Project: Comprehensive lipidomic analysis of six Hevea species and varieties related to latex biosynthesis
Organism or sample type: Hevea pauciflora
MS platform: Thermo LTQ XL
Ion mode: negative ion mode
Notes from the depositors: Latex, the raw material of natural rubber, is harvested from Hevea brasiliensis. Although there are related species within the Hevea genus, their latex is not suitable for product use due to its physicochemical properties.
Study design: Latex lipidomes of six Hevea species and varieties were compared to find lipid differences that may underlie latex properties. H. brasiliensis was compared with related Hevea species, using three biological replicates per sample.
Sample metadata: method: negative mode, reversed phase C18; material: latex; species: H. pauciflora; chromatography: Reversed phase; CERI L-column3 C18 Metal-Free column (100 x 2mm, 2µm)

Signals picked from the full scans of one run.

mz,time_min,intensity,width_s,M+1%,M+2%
594.2,22.15,5.4e3,83,-,-
1106.1,22.16,3.2e3,130,-,-
715.2,22.16,2.9e3,40,-,-
909.6,22.19,4.3e3,13,-,-
638.2,22.19,2.0e3,26,-,-
501.1,22.24,1.3e4,142,-,-
881.7,22.24,8.0e3,15,-,-
916.7,22.24,7.0e3,13,37,-
594.2,22.36,5.2e3,98,-,-
924.7,22.40,9.0e3,11,-,-
911.7,22.50,3.5e4,16,70,-
901.6,22.50,1.3e4,16,57,-
765.6,22.50,2.7e3,29,-,-
714.2,22.55,1.1e4,352,-,-
791.2,22.55,4.5e3,257,-,-
882.7,22.67,3.7e3,12,-,-
718.6,22.73,6.9e3,11,-,-
857.6,22.73,6.8e3,24,77,-
745.6,22.73,6.8e3,15,-,-
425.1,22.73,3.9e3,50,-,-
250.2,22.73,2.9e3,60,-,-
713.2,22.83,2.1e4,218,-,-
1001.3,22.85,3.1e3,27,-,-
1169.8,22.86,7.1e3,12,79,-
1146.0,22.86,2.6e3,74,-,-
882.2,22.94,4.7e3,268,-,-
883.7,23.01,3.9e4,14,65,18
873.6,23.01,1.3e4,17,55,-
642.1,23.11,2.4e3,50,-,-
926.7,23.17,9.3e3,27,49,-
943.7,23.17,3.5e3,23,-,-
219.8,23.17,2.3e3,20,-,-
790.2,23.20,1.4e4,246,-,-
715.2,23.20,2.9e3,77,-,-
502.1,23.23,4.7e3,115,-,-
1001.3,23.23,2.7e3,18,-,-
1141.8,23.26,3.3e3,12,-,-
249.1,23.33,1.7e4,171,-,-
857.6,23.33,4.6e3,14,-,-
1262.7,23.33,2.1e3,30,-,-
593.2,23.40,1.3e4,74,-,-
503.1,23.40,2.6e3,43,-,-
501.1,23.47,1.1e4,53,-,-
1122.3,23.54,2.8e3,296,-,-
859.7,23.61,3.3e4,16,54,-
849.6,23.61,1.1e4,16,-,-
885.7,23.68,6.3e4,21,65,19
485.3,23.68,6.9e3,49,-,-
517.1,23.68,3.8e3,91,-,-
875.7,23.74,2.1e4,21,63,-
902.7,23.74,7.3e3,20,46,-
928.7,24.00,1.5e4,19,-,-
945.7,24.00,7.3e3,18,46,-
250.1,24.00,2.8e3,105,-,-
517.1,24.12,3.4e3,25,-,-
880.4,24.12,2.2e3,64,-,-
637.1,24.24,6.1e3,268,-,-
886.7,24.31,1.4e4,14,-,-
1115.8,24.38,6.3e3,14,62,-
806.2,24.43,6.7e3,168,-,-
1031.8,24.43,3.1e3,14,-,-
1057.8,24.48,5.2e3,31,-,-
486.3,24.48,2.7e3,47,-,-
887.7,24.54,1.2e5,11,61,17
877.7,24.54,3.6e4,21,61,-
913.7,24.54,7.6e3,15,56,-
904.7,24.61,8.6e3,18,-,-
1129.3,24.61,8.0e3,965,-,-
1145.8,24.73,7.8e3,19,-,-
638.1,24.73,2.7e3,35,-,-
543.1,24.92,4.5e3,160,-,-
1033.8,24.97,3.4e3,14,-,-
219.9,25.02,2.9e3,47,-,-
261.9,25.02,2.5e3,46,-,-
1117.8,25.16,8.4e3,23,63,-
1059.8,25.16,5.3e3,20,82,-
221.8,25.16,2.2e3,38,-,-
981.2,25.23,2.0e3,23,-,-
485.3,25.38,7.9e3,69,-,-
249.1,25.45,1.7e4,95,-,-
915.7,25.45,1.6e4,16,53,-
233.2,25.45,7.6e3,28,-,-
1089.8,25.45,5.8e3,23,57,-
581.0,25.45,2.0e3,33,-,-
905.7,25.50,3.9e3,12,-,-
1119.8,25.73,6.5e3,11,81,-
1061.8,25.73,3.9e3,17,79,-
204.9,25.84,1.2e3,21,-,-
789.2,25.91,4.2e4,428,59,14
593.2,25.91,1.5e4,240,42,-
501.1,25.91,1.3e4,276,-,-
485.3,25.91,1.0e4,86,42,-
1078.3,25.91,3.5e3,79,-,-
503.1,25.91,2.9e3,81,-,-
1065.8,25.98,3.7e3,31,-,-
1262.7,25.98,2.4e3,66,-,-
1091.8,26.05,1.1e4,20,55,-
926.2,26.24,2.5e3,29,-,-
1122.3,26.32,2.7e3,152,-,-
981.1,26.39,1.9e3,22,-,-
